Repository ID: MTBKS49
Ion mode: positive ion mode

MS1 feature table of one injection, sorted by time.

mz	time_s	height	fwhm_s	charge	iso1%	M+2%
732.510	1086	2.4e1	4	-	-	-
864.404	1086	2.3e1	3	-	-	-
302.857	1086	9.6e1	12	-	-	-
289.883	1086	5.6e1	6	-	-	-
301.848	1086	5.5e1	5	-	-	-
248.856	1086	5.3e1	14	-	-	-
548.645	1086	4.6e1	3	-	-	-
376.831	1086	3.4e1	4	-	-	-
692.519	1086	3.4e1	5	-	-	-
641.574	1086	3.0e1	4	-	-	-
502.675	1086	3.0e1	5	-	-	-
574.631	1086	2.9e1	6	-	-	-
299.869	1087	6.2e1	9	-	-	-
339.812	1087	4.5e1	3	-	-	-
676.553	1087	4.3e1	4	-	-	-
437.754	1087	3.7e1	7	-	-	-
295.870	1087	2.9e1	8	-	-	-
550.645	1087	2.9e1	6	-	-	-
680.554	1087	2.5e1	6	-	-	-
261.859	1087	9.5e1	8	-	-	-
304.850	1087	7.3e1	5	-	-	-
145.928	1087	5.6e1	9	-	-	-
544.649	1087	3.9e1	6	-	-	-
344.807	1087	3.7e1	7	-	-	-
542.643	1087	3.6e1	7	-	-	-
519.668	1087	3.1e1	5	-	-	-
779.481	1087	2.6e1	4	-	-	-
343.895	1087	2.5e1	5	-	-	-
681.548	1087	2.4e1	3	-	-	-
284.846	1087	2.4e1	4	-	-	-
404.753	1088	6.3e1	4	-	-	-
442.759	1088	5.4e1	4	-	-	-
593.618	1088	3.3e1	4	-	-	-
337.810	1088	2.7e1	10	-	-	-
332.842	1088	2.7e1	4	-	-	-
472.681	1088	2.3e1	4	-	-	-
306.867	1088	6.9e1	5	-	-	-
241.879	1088	2.7e1	5	-	-	-
614.599	1088	2.6e1	6	-	-	-
677.556	1089	2.4e1	6	-	-	-
398.740	1089	4.3e1	2	-	-	-
613.604	1089	3.2e1	6	-	-	-
622.585	1089	2.4e1	3	-	-	-
300.867	1090	9.8e1	10	-	-	-
597.637	1090	2.9e1	2	-	-	-
685.546	1090	2.5e1	6	-	-	-
399.744	1090	7.2e1	5	-	-	-
262.864	1090	3.2e1	5	-	-	-
264.871	1090	3.0e1	8	-	-	-
453.772	1090	2.8e1	5	-	-	-
715.544	1090	2.5e1	4	-	-	-
491.746	1091	6.1e1	5	-	-	-
518.671	1091	4.5e1	5	-	-	-
101.506	1091	4.1e1	11	-	-	-
550.652	1091	4.1e1	6	-	-	-
155.969	1091	2.8e1	10	-	-	-
250.853	1091	2.4e1	5	-	-	-
407.740	1091	4.8e1	6	-	-	-
592.642	1091	2.8e1	6	-	-	-
573.620	1091	2.6e1	6	-	-	-
660.556	1091	2.3e1	4	-	-	-
296.876	1092	3.4e1	5	-	-	-
594.618	1092	3.3e1	6	-	-	-
185.984	1092	3.3e1	14	-	-	-
589.655	1092	2.3e1	4	-	-	-
403.748	1092	5.9e1	4	-	-	-
342.809	1092	4.7e1	13	-	-	-
345.807	1092	3.6e1	13	-	-	-
344.808	1092	3.4e1	4	-	-	-
254.855	1092	2.7e1	6	-	-	-
661.566	1092	2.6e1	7	-	-	-
381.833	1093	8.4e1	20	-	-	-
400.745	1093	4.1e1	3	-	-	-
387.833	1093	3.7e1	9	-	-	-
409.751	1093	3.6e1	5	-	-	-
279.856	1093	3.1e1	7	-	-	-
343.888	1093	3.0e1	5	-	-	-
440.764	1093	2.9e1	8	-	-	-
771.495	1093	2.8e1	8	-	-	-
569.639	1093	2.5e1	7	-	-	-
388.834	1093	6.3e1	33	-	-	-
339.810	1093	4.9e1	7	-	-	-
297.077	1093	4.1e1	6	-	-	-
337.810	1093	4.0e1	3	-	-	-
347.895	1093	3.7e1	10	-	-	-
605.639	1093	3.4e1	11	-	-	-
547.626	1093	2.9e1	3	-	-	-
147.933	1094	6.9e1	6	-	-	-
489.740	1094	6.0e1	12	-	-	-
397.740	1094	3.3e1	9	-	-	-
543.637	1094	2.6e1	10	-	-	-
284.852	1094	2.4e1	4	-	-	-
482.723	1094	4.6e1	13	-	-	-
244.863	1094	3.6e1	7	-	-	-
376.835	1094	3.6e1	5	-	-	-
340.805	1094	3.4e1	7	-	-	-
247.857	1094	2.8e1	4	-	-	-
434.741	1094	2.4e1	9	-	-	-
487.739	1095	6.8e1	12	-	-	-
344.813	1095	3.6e1	6	-	-	-
155.966	1095	2.8e1	4	-	-	-
484.737	1095	3.2e1	5	-	-	-
277.857	1095	3.2e1	5	-	-	-
601.609	1095	2.8e1	6	-	-	-
145.927	1096	5.6e1	9	-	-	-
490.737	1096	4.5e1	7	-	-	-
117.933	1096	3.6e1	34	-	-	-
688.571	1096	3.5e1	5	-	-	-
272.861	1096	3.3e1	3	-	-	-
223.982	1096	2.8e1	7	-	-	-
598.639	1096	2.5e1	4	-	-	-
488.735	1097	6.2e1	9	-	-	-
156.969	1097	5.0e1	13	-	-	-
542.650	1097	3.5e1	5	-	-	-
177.051	1097	3.0e1	17	-	-	-
347.903	1097	2.7e1	4	-	-	-
608.635	1097	2.5e1	6	-	-	-
721.520	1097	2.3e1	6	-	-	-
374.835	1098	2.7e1	5	-	-	-
552.651	1098	2.4e1	2	-	-	-
301.857	1098	3.7e1	5	-	-	-
543.647	1098	3.1e1	4	-	-	-
281.047	1098	2.9e1	2	-	-	-
359.815	1098	2.7e1	4	-	-	-
172.953	1098	2.3e1	5	-	-	-
488.731	1099	5.9e1	13	-	-	-
294.872	1099	4.3e1	7	-	-	-
303.871	1099	4.3e1	6	-	-	-
484.735	1099	3.1e1	3	-	-	-
403.747	1099	5.7e1	6	-	-	-
144.959	1099	3.4e1	6	-	-	-
244.869	1099	2.9e1	6	-	-	-
579.635	1099	2.3e1	6	-	-	-
300.869	1100	7.2e1	9	-	-	-
147.936	1100	7.1e1	23	-	-	-
404.752	1100	4.8e1	5	-	-	-
486.738	1100	3.7e1	7	-	-	-
406.752	1100	3.1e1	3	-	-	-
443.767	1100	2.4e1	3	-	-	-
138.972	1100	4.9e1	23	-	-	-
299.870	1100	4.7e1	13	-	-	-
337.812	1100	3.5e1	5	-	-	-
611.631	1100	3.0e1	10	-	-	-
397.749	1100	2.4e1	5	-	-	-
343.807	1101	5.5e1	22	-	-	-
405.740	1101	4.8e1	6	-	-	-
344.807	1101	3.7e1	3	-	-	-
489.734	1102	5.4e1	7	-	-	-
376.835	1102	3.5e1	8	-	-	-
126.963	1102	2.7e1	5	-	-	-
446.774	1102	2.6e1	5	-	-	-
386.831	1102	9.3e1	7	-	-	-
378.833	1102	6.3e1	18	-	-	-
490.733	1102	5.1e1	4	-	-	-
399.742	1102	3.9e1	4	-	-	-
297.869	1102	3.9e1	4	-	-	-
547.641	1102	3.0e1	4	-	-	-
263.863	1103	5.6e1	7	-	-	-
404.746	1103	4.8e1	11	-	-	-
447.761	1103	3.3e1	4	-	-	-
296.862	1103	3.2e1	4	-	-	-
409.749	1103	3.1e1	4	-	-	-
385.835	1103	8.5e1	38	-	-	-
408.772	1103	3.9e1	7	-	-	-
343.894	1103	3.2e1	6	-	-	-
377.839	1104	6.2e1	35	-	-	-
347.895	1104	3.1e1	3	-	-	-
126.968	1104	3.1e1	11	-	-	-
492.744	1104	3.1e1	3	-	-	-
357.829	1104	2.9e1	7	-	-	-
250.856	1104	2.8e1	8	-	-	-
598.630	1104	2.6e1	6	-	-	-
609.634	1104	2.5e1	5	-	-	-
347.803	1104	2.5e1	6	-	-	-
386.837	1104	9.2e1	8	-	-	-
302.856	1105	5.1e1	6	-	-	-
491.737	1105	5.8e1	5	-	-	-
401.743	1105	5.5e1	16	-	-	-
345.811	1105	4.5e1	13	-	-	-
379.838	1106	6.4e1	35	-	-	-
493.736	1106	5.3e1	11	-	-	-
188.973	1106	3.2e1	12	-	-	-
347.816	1106	2.6e1	4	-	-	-
437.751	1106	2.3e1	5	-	-	-
258.874	1106	8.6e1	5	-	-	-
339.811	1106	6.1e1	38	-	-	-
338.814	1106	2.8e1	4	-	-	-
344.893	1106	2.8e1	5	-	-	-
590.637	1106	2.3e1	6	-	-	-
287.879	1107	9.0e1	14	-	-	-
103.960	1107	3.8e1	2	-	-	-
402.741	1107	3.6e1	4	-	-	-
484.742	1107	3.3e1	4	-	-	-
545.656	1107	2.9e1	6	-	-	-
487.743	1107	5.4e1	3	-	-	-
301.852	1107	3.4e1	4	-	-	-
483.727	1107	3.0e1	4	-	-	-
133.973	1107	2.3e1	7	-	-	-
342.810	1108	5.0e1	9	-	-	-
108.962	1108	2.3e1	17	-	-	-
